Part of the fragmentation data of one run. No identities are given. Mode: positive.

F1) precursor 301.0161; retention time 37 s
223.0560 18
222.0601 8
221.0589 53
220.0501 5
219.0426 10
206.0270 3
204.0318 17
187.0937 10
186.0898 100
185.0816 54
184.0773 3
170.0720 3
169.0629 10
168.0569 3
159.0799 5
158.0736 3
108.0690 25
107.0616 11

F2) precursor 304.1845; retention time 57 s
224.0568 14
223.0544 68
222.0571 15
206.0286 38
189.0385 17
187.0933 33
186.0898 100
185.0825 68
169.0627 16
160.1172 14
159.1131 73
159.0742 19
147.1203 17
145.0965 14
138.0515 14
130.0631 14
114.0886 17
108.0709 30

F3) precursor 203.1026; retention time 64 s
188.0700 39
170.0584 32
159.0954 16
146.0596 60
144.0804 49
143.8522 14
143.0745 39
142.0673 29
132.0827 21
132.0441 18
130.0665 39
127.0579 12
118.0672 100
117.0593 23
115.0556 13
104.9771 16
103.0541 18
67.0803 16

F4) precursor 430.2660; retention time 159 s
428.1723 19
400.1547 13
295.1301 14
243.1255 16
233.1315 14
231.0632 13
229.1214 16
228.1314 54
215.1398 40
201.1260 18
185.1654 24
171.1444 16
171.1145 39
169.1120 13
157.1392 20
143.1199 100
137.1030 13
120.0807 13

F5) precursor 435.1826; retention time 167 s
435.1826 100
375.1918 10
361.1465 41
305.0750 10
287.1122 15
281.1325 9
271.1377 9
252.0441 8
216.0534 8
202.0729 8
194.0807 12
178.0461 8
172.0732 11
171.0821 8
136.0785 10
126.0560 8
125.0138 8
120.0801 11

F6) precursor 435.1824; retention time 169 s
435.1830 100
415.1895 5
372.9290 7
370.8692 5
362.1429 7
361.1476 14
288.1059 6
287.1092 10
256.1157 5
245.1012 6
244.1360 6
231.0753 6
215.1392 5
185.1664 5
173.1256 8
163.1225 5
156.1064 5
136.0786 9

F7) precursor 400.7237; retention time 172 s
329.1927 28
312.1695 39
283.1170 16
247.1443 17
237.1336 28
232.1365 25
228.1340 30
222.1239 19
219.1459 35
208.1091 33
181.0930 20
173.0933 19
171.1489 20
159.1144 19
155.0782 20
136.0770 28
121.0811 36
120.0815 100

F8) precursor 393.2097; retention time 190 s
393.2083 100
391.1884 7
329.1804 6
325.1464 7
279.1263 6
279.0854 8
278.1544 7
277.1330 6
237.1258 9
214.1226 7
201.1228 6
185.1637 9
175.1175 7
165.0534 6
136.0747 12
129.1033 6
120.0816 15
101.0714 8

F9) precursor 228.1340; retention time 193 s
200.0905 11
199.0865 48
188.1074 10
183.0627 12
182.0795 23
181.0761 100
170.0206 10
158.0546 10
157.0092 10
155.0637 22
154.0658 46
145.0659 13
137.0448 10
134.0604 12
130.0637 16
107.0670 10
106.9476 10
94.0690 12

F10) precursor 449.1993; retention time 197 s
449.1990 100
391.1841 8
358.0176 8
337.1468 9
238.1346 11
235.1271 9
229.0637 13
215.1387 31
213.1235 13
213.0744 13
207.1115 8
201.1266 8
187.1086 11
163.0440 8
161.0982 10
155.0677 10
145.0685 10
120.0820 36

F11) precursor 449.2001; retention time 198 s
449.1983 100
368.1910 17
253.1282 12
245.1000 21
227.1174 16
224.1413 12
219.1531 14
215.1398 32
187.0702 13
186.1670 16
185.1658 12
178.0867 13
169.1355 15
144.1315 12
142.0858 18
141.0634 16
136.0745 12
120.0816 53

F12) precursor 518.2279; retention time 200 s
310.1438 14
309.1436 47
300.1519 12
290.0774 23
272.0727 16
230.1559 15
229.1542 100
226.0821 18
217.1192 15
213.1651 11
201.1248 13
183.1541 15
181.0606 11
176.0368 40
171.1107 11
157.0991 15
136.0741 13
133.0643 11

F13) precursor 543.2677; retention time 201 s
522.2706 7
510.1965 11
482.1942 10
440.1554 7
439.1602 30
337.2079 7
336.2044 20
324.1299 16
306.1161 7
280.1379 17
279.1335 100
237.1321 9
220.1113 8
215.1391 6
195.0878 20
182.0818 6
136.0770 6
110.0726 54

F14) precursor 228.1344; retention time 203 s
210.0696 2
209.0679 3
201.1013 3
200.0897 9
199.0867 48
182.0794 26
181.0765 100
180.0662 7
179.0613 3
163.9423 3
162.9757 2
156.0674 3
155.0666 9
154.0967 3
154.0652 54
153.0567 4
130.0700 5
127.0541 5

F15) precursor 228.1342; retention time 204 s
210.0858 5
209.0690 4
200.0896 10
199.0866 64
195.0906 4
182.0794 14
181.0762 100
179.0583 4
170.9215 4
170.0858 3
155.0664 10
154.0661 50
136.9405 3
128.0499 4
127.0523 4
110.0717 4
100.9928 3
97.9920 3

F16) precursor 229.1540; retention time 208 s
200.0888 17
199.0871 43
182.0810 17
181.0764 100
172.9116 6
165.1037 6
156.0687 7
155.0686 15
154.0649 54
153.0565 9
152.0773 6
145.0668 8
145.0145 5
131.0662 6
128.0549 9
127.0577 8
124.0535 7
94.0729 6

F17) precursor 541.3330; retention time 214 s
466.1376 15
345.1808 16
340.2020 23
339.2029 20
313.1894 22
285.0194 26
279.1338 25
229.1550 100
215.1374 19
209.0964 16
181.0962 19
158.1375 16
147.0734 17
143.1157 19
136.0762 18
129.1030 15
110.0693 15
101.0721 18

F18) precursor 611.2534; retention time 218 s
611.2518 100
593.2504 11
497.2278 12
418.1682 15
417.1320 11
342.2044 14
307.0009 15
285.0247 19
278.1518 12
229.1528 18
228.1363 15
217.0763 12
213.0801 17
169.0981 12
166.0658 11
159.0938 15
156.0125 12
155.0807 12

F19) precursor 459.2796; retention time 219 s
230.1256 16
229.1210 17
217.1298 23
216.1408 15
216.1358 17
215.1379 100
201.1244 19
198.0851 17
187.1449 18
178.0882 18
169.1335 32
159.0819 25
147.0916 18
138.0687 16
136.0757 23
130.1080 19
129.1032 37
120.0768 18

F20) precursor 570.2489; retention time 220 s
289.0156 1
288.0202 4
287.0189 26
286.0244 10
285.0216 68
243.1319 1
223.1072 1
219.0423 1
158.0090 6
157.0148 9
156.0122 100
136.0757 1
130.0179 2
109.0474 1
108.0459 10
92.0497 3

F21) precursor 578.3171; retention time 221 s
379.1859 6
307.0005 6
295.1642 6
285.0258 9
282.1814 9
280.1383 27
279.1347 100
234.1228 6
229.1616 8
216.1389 6
201.1216 15
197.1312 8
185.0940 7
184.1169 7
183.1122 14
173.1274 8
159.0872 6
129.1031 6

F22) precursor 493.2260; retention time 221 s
493.2267 89
437.2393 26
246.1120 26
245.0912 34
234.1244 26
233.1238 23
215.1414 60
205.0949 37
188.0677 35
173.1297 26
159.1141 30
156.0096 36
137.0755 23
136.0768 100
130.0643 28
129.1061 30
120.0830 23
108.0422 30

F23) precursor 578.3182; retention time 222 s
378.1999 4
291.1214 4
285.0184 4
282.1770 7
280.1374 21
279.1346 100
229.1546 5
215.1399 7
203.1086 5
201.1257 18
197.1284 6
183.1127 39
182.0842 6
174.1296 5
173.1298 5
169.1344 4
156.0132 7
120.0821 8

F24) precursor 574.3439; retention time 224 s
287.0179 59
285.0212 44
279.1339 24
243.1327 25
233.1421 23
231.0952 24
229.1577 25
215.1392 47
213.1588 36
187.1077 24
185.1649 28
158.0081 30
156.0128 100
132.1009 36
129.1054 21
120.0805 24
110.0716 21
108.0468 20

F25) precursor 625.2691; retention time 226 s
625.2666 73
623.2510 9
623.0359 27
622.0300 100
607.2637 8
581.2339 11
558.0200 12
540.0081 17
477.9934 11
417.1668 10
353.9556 10
322.9682 10
289.9436 10
230.1127 8
199.1812 12
166.0526 9
156.0136 9
136.0751 10

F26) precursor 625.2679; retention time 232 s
625.2697 61
623.0358 31
622.0266 100
558.0144 10
541.0182 7
540.0028 15
477.9951 7
476.0003 8
417.1653 8
415.9697 8
406.9516 7
391.9707 7
362.0986 7
187.1084 10
168.0000 7
129.0971 9
120.0793 15
119.0073 6

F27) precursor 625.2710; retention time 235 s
625.2719 51
623.0364 28
622.0330 100
558.0182 11
541.0125 14
540.0105 15
477.9872 17
417.1736 13
415.9732 15
373.9605 11
335.1735 10
332.1003 10
331.9551 11
271.1878 12
263.1343 12
217.1214 14
213.0911 10
120.0797 11

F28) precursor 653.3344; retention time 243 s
653.3348 100
651.2905 3
523.2523 3
440.2440 4
326.0915 3
323.0966 3
229.1533 3
228.1331 3
226.1171 3
223.1564 5
217.1168 3
215.1407 7
186.0897 3
171.0306 3
136.0732 3
130.0671 3
129.1018 4
128.1089 3

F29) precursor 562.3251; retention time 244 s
362.1769 11
302.1718 33
261.1603 21
235.1063 18
233.1660 17
229.1542 14
225.1316 10
216.1405 23
215.1392 100
191.1228 10
187.1069 15
185.0901 36
157.0947 23
136.0759 12
133.0658 11
129.1013 11
120.0838 14
100.0768 10

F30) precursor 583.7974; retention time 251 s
416.1617 25
367.1620 25
299.1724 29
287.0988 34
284.1093 29
272.1605 36
244.1327 28
229.1546 100
228.1320 25
199.1814 30
177.1062 31
169.1321 35
159.0883 28
155.1555 28
143.1186 46
132.1016 26
129.1042 73
120.0855 49

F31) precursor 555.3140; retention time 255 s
412.1789 8
355.1637 9
301.1534 5
284.1222 6
258.1077 5
240.1384 5
230.1582 12
229.1544 100
227.1760 12
227.1029 7
217.1184 16
199.1803 10
199.1072 6
195.1106 6
183.1455 9
155.0811 7
136.0743 7
115.0879 6

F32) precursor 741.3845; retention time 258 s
741.3863 100
739.3840 3
669.3557 3
610.7103 3
540.6348 3
450.1396 3
395.2470 3
392.2297 3
386.2023 3
355.1566 4
345.0922 2
333.1532 3
271.1476 2
235.1464 2
231.1185 3
215.1347 4
199.1149 4
149.0599 3

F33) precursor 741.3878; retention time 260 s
741.3857 100
548.6843 10
515.2734 9
497.1763 10
427.9549 10
404.2173 15
361.1686 14
352.2077 9
339.2245 9
263.1397 11
250.1233 11
241.1174 12
229.1471 10
229.1229 11
196.0978 11
170.0622 10
138.0544 9
129.1040 13

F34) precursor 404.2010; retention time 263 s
404.2052 100
402.2084 17
391.2090 21
349.1815 21
280.1307 18
261.1315 18
256.1796 16
249.1653 20
227.0542 16
188.0684 23
183.0788 20
175.0968 19
159.1210 17
147.1226 25
132.1030 18
120.0815 46
118.0658 17
111.0471 16

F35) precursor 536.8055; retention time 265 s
472.2802 28
366.8342 24
325.2194 29
307.2149 25
293.1122 32
256.1589 24
235.0995 24
229.1546 100
226.1543 96
196.0910 27
185.0926 49
157.0978 73
136.0803 36
129.1040 64
124.0756 25
120.0822 59
110.0712 27
101.0702 24

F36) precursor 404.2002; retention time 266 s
404.2030 100
327.0706 25
285.0942 24
260.9708 23
229.1517 22
220.0597 27
211.1108 25
207.1140 42
203.1483 24
192.1529 27
184.1212 23
173.1268 39
171.1161 22
136.0731 40
130.0901 22
130.0610 30
121.0651 32
103.0548 43

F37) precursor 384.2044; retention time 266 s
382.1664 60
368.1019 47
313.1996 46
309.0776 49
278.1545 53
246.0791 60
245.0816 45
241.1296 52
240.1259 100
212.0619 45
208.0973 78
196.0987 65
191.1148 63
182.0822 54
159.0839 100
120.0797 73
110.0723 51
99.9495 43

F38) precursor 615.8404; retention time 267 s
513.2379 26
472.2817 18
325.2234 23
313.1884 18
268.1326 33
246.1062 23
244.1299 22
230.1570 40
229.1546 100
226.1560 59
215.1381 25
200.1400 18
159.0778 47
157.0972 22
155.0726 17
131.0830 44
129.1036 37
120.0793 22

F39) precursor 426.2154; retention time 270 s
426.2159 100
416.1493 11
393.2017 13
347.1669 13
331.1649 14
322.1572 16
307.1726 11
254.1544 18
252.1383 13
231.0997 15
230.1518 14
210.1122 14
180.1007 12
177.0563 11
144.0741 12
136.0995 11
129.0983 12
120.0817 46

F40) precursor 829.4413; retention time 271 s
829.4401 100
639.2580 11
602.5547 9
521.1892 9
493.1687 9
476.1075 9
410.8623 9
388.1926 9
350.1960 8
336.1306 9
301.1889 13
249.0931 8
243.1061 9
232.9800 9
229.1535 9
202.0873 9
182.0766 10
181.0459 9

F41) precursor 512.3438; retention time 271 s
342.2413 8
305.1551 4
284.1904 5
266.1887 6
261.1294 5
230.1557 10
229.1546 100
227.0562 4
222.1055 5
215.1365 11
183.1507 8
182.0798 5
180.1038 8
172.1172 6
171.1109 30
157.1368 9
143.1169 21
136.0775 10

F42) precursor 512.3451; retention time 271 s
495.1927 10
345.1592 8
342.2375 15
284.1980 7
271.1096 7
267.1524 7
230.1570 10
229.1546 100
215.1433 10
207.1173 7
201.1231 7
171.1116 17
155.0720 8
143.1180 32
136.0747 13
129.1044 10
129.0690 7
120.0799 9

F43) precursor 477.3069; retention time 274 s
475.2178 9
265.1510 9
256.1225 11
240.1309 9
231.1651 14
230.1598 27
229.1552 100
219.1478 21
216.1445 9
213.1587 18
186.1664 10
185.1657 22
173.1268 9
171.1567 11
166.0872 9
136.0741 9
121.0842 10
120.0824 38

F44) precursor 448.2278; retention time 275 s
448.2293 100
445.2284 12
362.1475 13
349.1826 12
340.1873 11
333.1683 10
279.1699 10
201.1239 9
187.0854 9
183.1112 9
182.0761 10
180.1017 22
173.1299 16
141.0657 19
136.0753 12
133.0886 9
120.0798 11
112.0761 12

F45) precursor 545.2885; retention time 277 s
545.2894 100
543.2764 24
542.7831 44
423.2273 18
393.2013 18
383.2628 21
305.1549 26
229.1557 41
215.1372 21
187.1104 19
183.0616 22
177.1134 17
164.0721 20
159.0877 21
155.0748 17
150.0518 21
129.1044 25
110.0711 29

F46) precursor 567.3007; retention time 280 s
567.2967 100
565.2903 12
564.7930 18
564.2831 18
549.1685 7
437.2368 7
393.2121 11
327.1681 7
326.1080 7
305.1556 7
279.1353 13
261.1289 9
245.0812 8
207.1055 7
205.0254 7
202.1199 7
201.1231 12
177.1085 7

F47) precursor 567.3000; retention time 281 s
567.2985 100
565.2876 13
564.7888 39
564.2880 23
437.2276 12
349.1787 12
332.1702 11
283.1397 12
266.1600 11
261.1289 15
229.1641 14
229.1218 12
217.1104 12
138.0638 13
137.0636 17
136.0740 12
133.0864 11
120.0831 12

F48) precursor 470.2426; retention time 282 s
470.2393 100
393.2034 17
375.0963 18
347.1651 17
321.1877 18
303.1346 14
301.1507 17
282.1705 15
281.1283 29
249.1058 17
235.1210 15
230.0163 16
201.1252 19
196.0976 19
150.0552 34
131.0678 17
120.0818 25
110.0736 14

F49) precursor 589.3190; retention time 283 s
589.3118 100
587.3075 14
586.8036 25
586.3052 13
437.2413 6
393.2068 9
305.1542 6
261.1335 10
243.1249 10
229.1547 7
217.1144 14
215.1382 7
199.1805 6
185.0829 6
155.0707 6
137.0621 6
133.0848 10
120.0813 7

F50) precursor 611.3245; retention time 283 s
611.3224 100
609.3114 18
608.8179 23
608.3104 19
437.2421 13
393.2064 16
361.1739 12
345.1827 13
336.1285 11
228.1339 12
196.0987 12
195.1223 13
187.1411 14
170.0589 19
166.0886 12
159.0957 12
155.0702 13
127.0895 15

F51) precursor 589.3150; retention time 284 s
589.3109 100
587.3005 24
586.8082 17
586.3024 13
564.2866 5
481.2656 7
393.2037 11
349.1891 6
305.1617 8
261.1327 7
229.1549 7
217.1091 7
201.1238 6
177.1146 5
155.0708 7
136.0759 5
133.0845 10
129.1027 5

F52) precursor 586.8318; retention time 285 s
481.2510 61
437.2327 92
415.1968 73
393.2123 65
349.1857 82
305.1555 83
294.1108 54
287.1490 85
261.1288 81
243.1270 97
229.1550 65
221.1053 55
166.0962 57
157.0895 52
155.0729 94
133.0854 100
120.0843 50
111.0452 73

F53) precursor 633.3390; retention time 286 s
633.3411 100
631.3321 8
630.8378 11
630.3266 11
481.2612 13
447.1631 7
395.1539 10
305.1590 7
269.1233 7
258.1552 9
241.1308 6
229.1566 8
187.1480 7
180.1030 8
171.1179 7
137.0611 7
133.0842 8
109.0670 8

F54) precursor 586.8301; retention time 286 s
525.2830 23
393.2032 21
349.1805 32
331.1696 25
287.1475 30
242.1492 34
227.1828 22
215.1381 34
210.1125 23
199.0961 34
191.1181 23
180.0970 21
177.1120 40
155.0703 34
133.0855 100
127.0714 24
111.0455 28
110.0712 22

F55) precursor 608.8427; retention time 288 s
586.2916 42
525.2889 59
481.2600 52
470.2573 41
437.2349 58
393.2141 66
349.1846 40
345.1809 100
344.1648 57
343.1664 84
305.1583 89
263.1388 36
261.1267 58
233.0682 42
217.1022 92
177.1132 74
144.0740 35
133.0854 64

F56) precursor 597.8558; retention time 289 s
525.2802 19
521.2478 19
503.2475 24
438.2431 17
437.2375 49
393.2074 25
375.2095 19
349.1855 23
345.1477 20
305.1633 31
283.1741 20
221.1395 20
217.1002 31
195.1144 19
177.1093 40
155.0672 21
151.0982 17
133.0859 100

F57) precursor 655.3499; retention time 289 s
655.3499 100
653.8362 5
653.3383 13
652.8361 19
652.3434 20
630.8452 5
593.2955 4
589.3101 5
506.1919 4
438.2413 6
437.2333 8
393.2082 12
349.1798 7
305.1617 4
267.1162 4
177.1117 6
173.0762 5
155.0711 5

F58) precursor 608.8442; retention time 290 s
525.2819 18
486.2568 41
470.2642 100
467.1951 16
349.1807 23
345.1808 70
343.1663 16
303.1651 21
287.1512 29
217.0960 25
200.1011 16
177.1107 24
173.0773 16
155.0719 33
137.0605 16
133.0849 36
111.0480 17
110.0727 16

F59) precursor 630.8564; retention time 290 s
481.2627 39
438.2385 42
437.2333 38
435.2151 37
414.2133 38
393.2077 62
350.1933 44
305.1552 44
287.1507 54
261.1304 77
258.1589 36
249.1339 36
243.1236 52
173.0839 70
155.0719 58
137.0574 55
136.0770 46
133.0849 100

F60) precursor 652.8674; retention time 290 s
635.2932 39
569.3277 42
525.3094 58
481.2602 100
437.2361 73
419.2246 37
409.1638 42
393.2083 93
389.1674 37
349.1819 52
288.1331 38
265.1650 41
261.1326 66
243.1212 40
173.1045 44
166.0962 45
133.0874 77
111.0466 42

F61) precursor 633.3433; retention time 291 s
633.3407 100
631.8411 3
631.3344 18
630.8300 12
630.3319 15
481.2588 4
438.2343 4
437.2364 6
393.2097 5
349.1818 3
283.1636 3
261.1335 4
239.1504 3
229.1516 4
217.1073 4
177.1123 4
133.0861 8
111.0445 3

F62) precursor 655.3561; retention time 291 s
655.3520 100
653.3400 7
653.2935 5
652.8491 12
652.3401 16
481.2632 6
437.2319 6
393.2116 7
315.1692 5
313.1849 7
249.1274 6
243.1094 7
235.1089 5
229.1521 6
177.1109 7
133.0881 10
121.0894 6
120.0836 5

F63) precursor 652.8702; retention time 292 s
651.3018 72
525.2927 59
484.2406 60
437.2357 93
433.1997 55
375.2037 81
353.0781 69
305.1605 89
293.1132 56
261.1323 69
201.1225 71
187.1030 67
177.1134 69
155.1198 53
136.0757 54
133.0861 100
120.0824 58
111.0472 83

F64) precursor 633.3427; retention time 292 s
633.3381 100
631.3344 11
630.8330 13
630.3312 14
482.2612 4
481.2634 6
437.2395 7
349.1829 7
329.1463 5
305.1590 7
277.1001 4
261.1271 6
217.1084 5
155.0724 4
137.0614 7
133.0860 8
120.0817 4
95.0489 4

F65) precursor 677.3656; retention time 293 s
677.3653 100
675.8608 5
675.3634 12
674.8666 16
674.3549 15
481.2662 6
437.2397 7
393.2074 6
362.1708 7
349.1838 9
305.1556 5
272.1275 6
263.1003 9
261.1290 8
227.1809 4
217.1025 5
177.1084 5
133.0870 11

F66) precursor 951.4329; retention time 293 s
720.3217 23
607.2628 24
460.1645 53
442.1545 23
388.1075 26
384.2046 23
331.1291 30
286.1046 24
259.0909 27
247.1270 45
205.1136 23
202.0821 100
174.0877 97
166.0584 24
157.0600 23
155.0708 30
126.0553 29
110.0708 30

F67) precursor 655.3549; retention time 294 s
655.3509 100
653.3455 7
652.8455 14
652.3441 12
630.8398 2
438.2411 3
437.2373 4
394.2103 2
393.2069 4
349.1840 4
305.1563 4
287.1499 3
261.1290 3
228.1354 2
217.1073 4
177.1107 5
155.0694 3
133.0868 6

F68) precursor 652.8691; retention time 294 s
630.8243 31
525.2900 29
481.2608 42
437.2351 73
419.2340 25
393.2062 50
391.1953 25
349.1864 39
305.1575 67
287.1453 36
243.1216 32
239.1456 28
217.1057 46
199.0947 25
155.0715 33
133.0863 100
111.0438 29
91.0482 22

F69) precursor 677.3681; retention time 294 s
677.3640 100
675.3515 10
674.8517 10
674.3610 14
525.2859 11
481.2623 14
438.2473 6
437.2294 10
419.2206 8
350.1341 16
302.1491 7
233.1638 6
221.1348 8
207.1083 7
201.1245 6
177.1097 10
159.0892 6
133.0865 18

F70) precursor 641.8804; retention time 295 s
569.3040 21
525.2884 36
482.2453 21
481.2596 48
437.2375 52
393.2091 42
349.1815 23
345.1772 23
305.1554 43
299.1815 20
261.1302 41
254.0965 27
217.1051 33
199.0948 33
179.1019 30
177.1129 33
133.0864 100
111.0426 21

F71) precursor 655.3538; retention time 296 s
655.3517 100
653.3485 13
652.8422 11
652.3471 14
525.2871 5
481.2592 7
437.2338 11
393.2107 7
349.1806 5
331.1761 3
305.1547 5
287.1428 3
239.1212 4
217.1040 6
177.1113 6
173.0734 3
155.0693 5
133.0856 15

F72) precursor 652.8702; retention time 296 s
630.8320 26
569.3107 29
525.2887 50
482.2253 28
481.2612 46
437.2346 88
393.2086 52
349.1831 81
305.1549 60
287.1461 47
261.1288 51
243.1176 25
217.1049 35
177.1119 57
155.0722 42
136.0769 25
133.0870 100
111.0464 29

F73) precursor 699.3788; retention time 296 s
699.3778 100
697.3727 13
696.8703 14
696.3640 15
649.2928 3
642.3218 4
481.2617 4
437.2354 7
393.2115 6
387.1876 3
375.1988 4
349.1842 5
305.1596 7
177.1127 5
175.0949 4
155.0701 3
133.0866 11
120.0807 4

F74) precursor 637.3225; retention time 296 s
637.3228 40
634.3360 3
514.2320 2
513.2370 2
512.2381 16
470.2587 7
469.2570 20
468.2474 3
368.1797 2
346.1805 5
345.2325 3
345.1750 25
344.1727 100
343.1637 48
216.1003 2
187.1125 2
177.1083 2
133.0849 3

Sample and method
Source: Homo sapiens
Acquired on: maXis
Study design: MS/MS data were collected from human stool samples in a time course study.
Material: stool
Method: maXis instrument, MS/MS
Title: Human Stool Study from Human Stool
MassIVE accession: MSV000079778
